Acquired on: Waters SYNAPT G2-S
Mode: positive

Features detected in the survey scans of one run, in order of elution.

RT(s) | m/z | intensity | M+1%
780 | 182.191 | 6.0e2 | -
780 | 115.768 | 5.3e2 | -
781 | 171.149 | 2.8e3 | -
781 | 100.075 | 1.9e3 | -
781 | 180.531 | 8.7e2 | -
781 | 114.225 | 6.7e2 | -
781 | 182.664 | 6.2e2 | -
781 | 114.169 | 5.8e2 | -
781 | 114.104 | 5.7e2 | -
781 | 284.331 | 5.3e2 | -
782 | 120.625 | 7.3e2 | -
782 | 115.716 | 6.6e2 | -
782 | 180.535 | 6.4e2 | -
782 | 180.492 | 6.0e2 | -
782 | 180.365 | 5.5e2 | -
782 | 182.201 | 5.1e2 | -
782 | 180.553 | 5.1e2 | -
783 | 182.816 | 6.3e2 | -
783 | 115.353 | 6.0e2 | -
784 | 115.904 | 9.6e2 | -
784 | 182.545 | 5.4e2 | -
785 | 115.763 | 7.5e2 | -
785 | 114.028 | 6.1e2 | -
787 | 115.664 | 6.5e2 | -
788 | 426.736 | 7.9e2 | -
788 | 182.825 | 6.3e2 | -
788 | 180.499 | 6.1e2 | -
788 | 115.678 | 6.0e2 | -
789 | 114.018 | 7.3e2 | -
789 | 114.136 | 6.6e2 | -
790 | 686.197 | 1.2e3 | -
790 | 115.860 | 5.3e2 | -
790 | 114.145 | 5.0e2 | -
792 | 189.179 | 7.9e2 | -
792 | 115.771 | 6.6e2 | -
792 | 114.001 | 5.9e2 | -
793 | 182.733 | 5.6e2 | -
793 | 180.457 | 5.1e2 | -
794 | 114.038 | 5.6e2 | -
794 | 115.783 | 5.4e2 | -
794 | 115.766 | 5.1e2 | -
795 | 115.806 | 5.5e2 | -
796 | 115.711 | 5.8e2 | -
798 | 115.789 | 6.5e2 | -
798 | 182.910 | 5.9e2 | -
798 | 182.775 | 5.5e2 | -
799 | 375.097 | 5.7e2 | -
799 | 182.890 | 5.2e2 | -
801 | 115.368 | 5.8e2 | -
801 | 182.690 | 5.3e2 | -
802 | 182.756 | 5.0e2 | -
803 | 724.336 | 5.5e2 | -
804 | 487.155 | 6.5e2 | -
804 | 359.123 | 6.2e2 | -
805 | 182.651 | 7.3e2 | -
806 | 115.374 | 6.2e2 | -
806 | 114.100 | 5.5e2 | -
808 | 180.536 | 7.5e2 | -
808 | 114.109 | 7.2e2 | -
809 | 114.126 | 7.6e2 | -
809 | 115.734 | 5.6e2 | -
811 | 761.216 | 6.0e2 | -
811 | 115.722 | 5.3e2 | -
812 | 182.622 | 7.0e2 | -
814 | 385.146 | 9.9e2 | -
814 | 114.024 | 5.5e2 | -
816 | 115.838 | 5.8e2 | -
816 | 126.022 | 5.6e2 | -
819 | 182.104 | 5.2e2 | -
820 | 115.288 | 7.2e2 | -
824 | 557.219 | 5.7e2 | -
824 | 659.228 | 5.4e2 | 38
825 | 573.192 | 5.5e2 | -
826 | 236.149 | 7.3e2 | -
826 | 643.256 | 6.6e2 | -
827 | 136.062 | 6.9e2 | -
827 | 487.154 | 6.6e2 | -
827 | 471.182 | 6.4e2 | -
828 | 252.144 | 5.8e2 | -
829 | 254.102 | 5.7e2 | -
830 | 126.055 | 6.7e2 | -
831 | 226.107 | 2.3e3 | 18
831 | 764.639 | 8.1e2 | 31
833 | 612.186 | 6.8e2 | -
835 | 305.303 | 1.8e3 | 17
836 | 792.668 | 5.7e2 | 53
838 | 799.243 | 6.6e2 | 69
840 | 779.150 | 5.8e2 | 50
842 | 487.505 | 1.3e3 | 22
855 | 207.032 | 6.3e2 | -
855 | 357.066 | 5.6e2 | -
856 | 341.017 | 1.3e3 | -
858 | 326.965 | 6.9e2 | -
858 | 666.579 | 5.3e2 | -
860 | 836.242 | 1.2e3 | 31
860 | 542.563 | 5.9e2 | 40
863 | 281.050 | 1.8e3 | 30
864 | 415.036 | 1.3e3 | -
864 | 429.088 | 7.0e2 | -
864 | 266.999 | 6.1e2 | -
865 | 613.180 | 1.1e3 | -
867 | 571.598 | 6.4e2 | -
867 | 820.734 | 5.2e2 | -
868 | 691.590 | 5.3e2 | -
870 | 570.595 | 1.4e3 | -
871 | 794.722 | 5.6e2 | -
873 | 796.735 | 7.5e2 | -
873 | 808.736 | 6.6e2 | -
873 | 848.768 | 5.8e2 | 57
874 | 522.596 | 1.2e3 | 47
874 | 810.751 | 7.3e2 | 62
874 | 538.159 | 6.4e2 | -
875 | 355.069 | 2.0e3 | -
875 | 342.018 | 5.7e2 | -
875 | 689.196 | 5.2e2 | -
876 | 326.965 | 8.5e2 | 36
876 | 836.773 | 5.7e2 | 54
877 | 356.070 | 8.4e2 | -
877 | 503.105 | 6.3e2 | -
878 | 824.768 | 7.0e2 | -
879 | 822.751 | 7.1e2 | -
880 | 552.632 | 8.4e2 | 16
882 | 651.565 | 5.1e2 | -
883 | 691.596 | 1.1e3 | 46
883 | 666.585 | 1.0e3 | -
885 | 150.112 | 6.4e2 | -
885 | 429.086 | 5.9e2 | -
890 | 665.581 | 2.0e3 | -
891 | 552.637 | 7.4e2 | -
897 | 339.372 | 6.7e2 | -
897 | 824.773 | 5.2e2 | -
898 | 326.966 | 5.5e2 | -
905 | 269.303 | 6.4e2 | -
908 | 763.224 | 6.2e2 | -
910 | 780.151 | 5.2e2 | -
911 | 423.197 | 1.1e3 | 24
911 | 279.093 | 7.5e2 | -
916 | 705.134 | 6.3e2 | -
919 | 688.198 | 1.6e3 | 19
923 | 530.526 | 5.3e2 | -
929 | 614.179 | 7.0e2 | -
930 | 763.216 | 7.1e2 | -
932 | 780.148 | 7.1e2 | -
935 | 258.278 | 6.6e2 | -
937 | 269.302 | 7.8e2 | -
939 | 706.135 | 5.2e2 | -
940 | 691.591 | 5.5e2 | -
942 | 392.244 | 5.1e2 | -
951 | 762.216 | 2.0e3 | -
951 | 366.409 | 5.7e2 | -
956 | 429.087 | 6.5e2 | -
959 | 689.196 | 7.5e2 | -
960 | 326.965 | 5.3e2 | -
961 | 691.593 | 7.1e2 | 49
963 | 614.171 | 7.1e2 | -
963 | 363.371 | 5.1e2 | -
965 | 297.144 | 6.3e2 | -
966 | 614.178 | 1.0e3 | -
967 | 460.477 | 6.1e2 | -
967 | 389.395 | 5.6e2 | -
972 | 460.479 | 8.3e2 | -
973 | 688.198 | 1.7e3 | -
977 | 800.238 | 5.7e2 | -
978 | 416.035 | 6.1e2 | -
979 | 837.237 | 6.0e2 | 44
982 | 401.215 | 6.5e2 | -
984 | 194.154 | 7.9e2 | -
985 | 171.149 | 5.5e2 | -
985 | 681.574 | 5.2e2 | -
986 | 352.125 | 5.1e2 | -
987 | 691.596 | 6.0e2 | -
989 | 182.190 | 8.1e2 | -
991 | 537.164 | 1.5e3 | -
991 | 415.035 | 1.2e3 | -
992 | 357.069 | 6.5e2 | -
995 | 281.089 | 1.4e3 | -
995 | 538.162 | 1.2e3 | -
995 | 169.133 | 7.5e2 | -
995 | 530.521 | 5.7e2 | 51
996 | 837.239 | 5.8e2 | -
998 | 800.244 | 8.2e2 | -
998 | 375.098 | 6.6e2 | -
999 | 536.163 | 2.9e3 | -
999 | 326.377 | 1.0e3 | -
999 | 422.470 | 6.0e2 | -
1000 | 503.104 | 8.6e2 | -
1000 | 357.067 | 5.8e2 | -
1008 | 530.527 | 6.5e2 | -
1010 | 800.250 | 6.9e2 | -
1014 | 801.241 | 5.3e2 | -
1019 | 230.247 | 9.5e2 | -
1019 | 226.180 | 6.9e2 | -
1019 | 691.599 | 6.2e2 | -
1019 | 326.965 | 5.1e2 | -
1020 | 837.239 | 6.1e2 | -
1021 | 402.096 | 8.5e2 | -
1022 | 613.180 | 2.0e3 | -
1022 | 666.584 | 5.0e2 | -
1023 | 356.068 | 6.6e2 | -
1023 | 266.998 | 6.5e2 | -
